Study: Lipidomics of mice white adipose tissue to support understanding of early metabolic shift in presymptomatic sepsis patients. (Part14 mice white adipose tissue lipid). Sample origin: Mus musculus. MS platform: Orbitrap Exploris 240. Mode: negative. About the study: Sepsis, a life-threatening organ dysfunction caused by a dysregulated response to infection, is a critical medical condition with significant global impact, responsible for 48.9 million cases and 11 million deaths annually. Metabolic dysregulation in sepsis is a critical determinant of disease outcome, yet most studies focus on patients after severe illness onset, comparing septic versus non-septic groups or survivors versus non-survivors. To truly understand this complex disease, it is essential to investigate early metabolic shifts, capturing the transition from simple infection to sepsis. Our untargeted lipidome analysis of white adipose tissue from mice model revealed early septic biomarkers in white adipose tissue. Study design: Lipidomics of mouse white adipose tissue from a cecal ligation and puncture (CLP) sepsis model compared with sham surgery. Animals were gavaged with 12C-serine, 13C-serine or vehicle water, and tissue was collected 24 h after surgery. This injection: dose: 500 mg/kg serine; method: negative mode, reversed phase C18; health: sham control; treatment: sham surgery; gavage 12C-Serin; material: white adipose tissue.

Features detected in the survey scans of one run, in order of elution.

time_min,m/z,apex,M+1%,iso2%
2.94,709.078,2.9e5,43,43
2.94,1270.228,2.3e5,-,-
2.94,680.159,2.1e5,-,-
2.94,227.493,1.5e5,-,-
2.94,317.072,1.5e5,-,-
2.94,755.034,1.5e5,-,-
2.94,507.122,1.5e5,-,-
2.94,1331.209,1.5e5,77,-
2.94,690.138,1.2e5,-,-
2.94,253.773,1.2e5,-,-
2.95,796.029,6.5e5,54,36
2.95,742.051,6.2e5,59,-
2.95,240.059,5.1e5,-,-
2.95,699.124,4.4e5,47,41
2.95,635.150,4.1e5,62,46
2.95,1271.230,3.9e5,-,-
2.95,767.054,3.2e5,-,-
2.95,741.134,2.9e5,57,52
2.95,697.127,2.8e5,64,-
2.95,771.065,1.7e5,-,-
2.95,294.885,1.7e5,-,-
2.95,779.029,1.6e5,-,-
2.95,781.029,1.5e5,-,-
2.95,689.138,1.5e5,-,-
2.95,1307.207,1.5e5,-,-
2.95,586.819,8.1e4,-,-
2.97,773.990,6.6e5,54,38
2.97,733.024,4.1e5,-,-
2.97,775.104,3.8e5,59,47
2.97,241.057,3.3e5,-,-
2.97,699.049,2.9e5,-,-
2.97,822.063,2.8e5,64,47
2.97,770.129,2.2e5,75,-
2.97,502.859,2.0e5,-,-
2.97,570.846,1.8e5,-,-
2.97,1333.209,1.7e5,-,-
2.97,701.047,1.7e5,-,-
2.97,769.052,1.6e5,-,-
2.97,836.076,1.4e5,-,-
2.97,418.894,1.1e5,-,-
